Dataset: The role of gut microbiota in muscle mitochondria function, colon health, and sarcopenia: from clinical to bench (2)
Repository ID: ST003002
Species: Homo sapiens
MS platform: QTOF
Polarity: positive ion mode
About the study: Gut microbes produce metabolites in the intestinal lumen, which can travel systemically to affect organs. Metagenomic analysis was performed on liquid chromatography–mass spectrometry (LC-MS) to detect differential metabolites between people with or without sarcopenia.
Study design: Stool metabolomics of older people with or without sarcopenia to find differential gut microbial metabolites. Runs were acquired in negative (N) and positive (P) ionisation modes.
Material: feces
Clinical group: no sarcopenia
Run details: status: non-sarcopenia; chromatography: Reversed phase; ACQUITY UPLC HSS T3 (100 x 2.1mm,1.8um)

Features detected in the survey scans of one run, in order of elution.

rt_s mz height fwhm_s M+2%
187 258.134 6.9e2 3 -
187 130.065 5.6e2 8 -
187 309.131 5.6e2 24 -
187 97.065 4.8e2 66 -
187 126.022 3.1e2 9 -
187 136.922 3.0e2 14 -
187 292.172 2.9e2 2 -
187 70.958 2.9e2 5 -
188 207.101 1.2e3 22 -
188 223.095 7.3e2 23 -
188 330.238 4.5e2 8 -
188 85.065 3.6e2 16 -
188 107.967 2.9e2 10 -
188 93.070 4.1e2 34 -
188 137.097 4.1e2 22 -
189 247.144 1.4e3 3 -
189 169.122 5.5e2 20 -
189 387.156 5.2e2 2 -
189 83.050 3.5e2 18 -
189 269.138 7.6e2 22 -
189 308.185 5.4e2 2 -
189 139.075 3.4e2 7 -
189 85.029 2.8e2 4 -
189 77.040 2.6e2 7 -
190 209.117 9.8e2 21 -
190 227.127 9.5e2 22 -
190 313.155 5.5e2 3 -
190 399.127 3.1e2 2 -
190 158.096 1.6e3 3 -
190 244.096 1.0e3 2 -
190 307.166 6.1e2 6 -
191 377.145 5.7e2 3 -
191 149.096 4.6e2 20 -
191 214.087 4.1e2 2 -
191 269.099 2.8e2 6 -
191 183.098 1.0e3 13 -
191 266.175 9.7e2 5 -
191 81.070 7.7e2 44 -
191 171.101 5.4e2 50 -
191 71.953 3.3e2 11 -
192 381.165 3.7e2 2 -
192 225.111 1.2e3 24 -
192 211.133 7.3e2 23 -
192 249.111 5.0e2 17 -
193 215.126 7.2e2 10 -
193 391.186 6.8e2 6 -
193 354.144 5.6e2 8 -
193 127.075 5.0e2 64 -
193 79.055 4.2e2 30 -
193 243.119 3.4e2 4 -
193 257.132 2.8e2 3 -
193 167.106 1.4e3 23 -
193 307.116 3.3e2 10 -
193 259.939 2.7e2 3 -
194 340.259 1.3e3 3 -
194 362.242 5.6e2 4 -
194 181.085 3.1e2 3 -
194 446.259 1.2e3 3 -
194 349.177 5.9e2 6 -
194 434.216 5.8e2 3 -
194 304.211 5.4e2 2 -
194 191.107 4.6e2 19 -
194 262.981 4.5e2 16 -
195 158.118 1.0e3 2 -
195 451.214 9.0e2 3 -
195 269.174 1.0e3 3 -
195 237.157 7.7e2 3 -
195 283.112 6.7e2 4 -
195 253.143 5.0e2 22 -
195 338.968 3.3e2 14 -
195 113.964 3.2e2 4 -
195 179.107 3.0e2 10 -
196 109.064 5.6e2 51 -
196 256.133 5.1e2 5 -
196 239.127 4.3e2 8 -
196 241.143 3.9e2 3 -
196 223.132 3.5e2 3 -
196 125.026 3.2e2 5 -
196 257.135 2.6e2 2 -
196 113.060 5.8e2 12 -
196 281.136 4.5e2 9 -
196 91.055 3.8e2 20 -
197 251.127 6.6e2 20 -
197 245.096 6.2e2 2 -
197 136.922 2.9e2 7 -
197 202.087 4.5e2 3 -
197 131.930 3.1e2 7 -
198 181.076 1.1e3 8 -
198 209.071 1.1e3 6 -
198 282.191 6.9e2 2 -
200 273.136 3.4e2 2 -
202 251.022 4.1e2 2 -
202 182.080 3.6e2 3 -
202 259.203 2.8e2 2 -
202 188.128 9.5e2 2 -
202 170.118 9.2e2 2 -
202 156.102 6.1e2 2 -
202 332.220 5.5e2 4 -
202 232.027 4.7e2 2 -
202 197.019 3.1e2 2 -
203 255.218 4.8e2 2 -
203 459.278 1.1e3 3 -
203 490.285 9.8e2 3 -
203 279.169 6.7e2 4 -
203 183.100 4.7e2 2 -
203 194.153 3.2e2 2 -
203 107.967 3.0e2 4 -
204 495.241 8.6e2 2 -
204 316.223 3.2e2 4 -
205 223.094 5.8e2 37 -
205 258.206 4.0e2 5 -
205 186.113 3.7e2 3 -
205 191.022 2.9e2 4 -
205 507.255 1.3e3 2 -
205 115.076 5.0e2 2 -
205 213.043 3.7e2 2 -
206 311.144 4.8e2 19 -
206 302.113 4.5e2 4 -
206 230.175 3.8e2 3 -
207 334.237 1.0e3 3 -
207 354.132 5.3e2 4 -
207 232.190 1.3e3 3 -
207 70.981 4.1e2 15 -
208 240.196 6.4e2 3 -
208 232.154 5.3e2 2 -
208 126.092 4.3e2 3 -
208 254.136 3.9e2 3 -
208 293.099 5.9e2 2 -
208 581.256 3.5e2 2 -
209 338.967 3.1e2 12 -
209 507.255 1.3e3 3 -
209 362.197 4.7e2 3 -
210 262.981 4.7e2 39 -
210 318.181 2.5e2 3 -
210 283.115 5.3e2 17 -
210 323.149 3.8e2 4 -
211 159.992 4.3e2 18 -
211 245.186 3.8e2 3 -
211 186.113 3.7e2 3 -
211 98.962 3.7e2 3 -
211 243.120 2.6e2 6 -
211 229.143 2.4e2 5 -
212 214.048 9.7e2 2 -
212 534.311 7.5e2 2 -
212 202.181 7.4e2 3 -
212 230.013 5.9e2 2 -
212 121.102 5.7e2 4 -
212 304.167 5.4e2 3 -
212 539.265 4.9e2 2 -
212 174.055 4.6e2 2 -
212 170.117 4.2e2 2 -
212 210.111 3.8e2 4 -
212 291.133 3.6e2 2 -
212 332.198 3.6e2 2 -
212 225.111 1.1e3 25 -
212 192.066 1.1e3 3 -
212 344.251 4.8e2 9 -
212 191.107 4.7e2 13 -
212 100.076 3.0e2 10 -
212 77.039 2.9e2 5 -
213 209.117 1.1e3 34 -
213 436.222 5.1e2 3 -
213 251.125 1.2e3 4 -
213 165.091 6.2e2 25 -
213 239.089 4.8e2 4 -
213 153.091 4.7e2 24 -
213 97.065 3.7e2 28 -
213 147.117 3.7e2 4 -
213 133.102 3.5e2 4 -
213 285.130 3.1e2 25 -
213 125.097 2.7e2 3 -
214 167.106 1.1e3 38 -
214 279.120 8.7e2 30 -
214 93.070 4.8e2 31 -
214 107.049 4.4e2 3 -
214 208.097 3.7e2 6 -
214 230.078 3.2e2 2 -
214 71.050 3.2e2 8 -
214 321.131 3.0e2 8 -
214 139.075 2.5e2 3 -
214 334.237 1.6e3 3 -
214 345.142 1.4e3 3 -
214 253.145 6.9e2 4 -
214 124.076 6.4e2 3 -
214 79.055 4.9e2 37 -
214 361.114 3.1e2 2 -
215 205.045 4.7e2 2 -
215 253.105 4.2e2 24 -
215 213.149 3.0e2 4 -
215 402.269 7.6e2 2 -
215 283.153 5.9e2 30 -
215 199.028 5.4e2 2 -
215 123.081 5.2e2 33 -
215 271.152 4.7e2 5 -
215 91.055 4.7e2 14 -
215 240.054 4.6e2 2 -
215 195.102 3.9e2 21 -
215 151.075 3.8e2 28 -
215 195.137 3.5e2 5 -
216 269.174 1.2e3 3 -
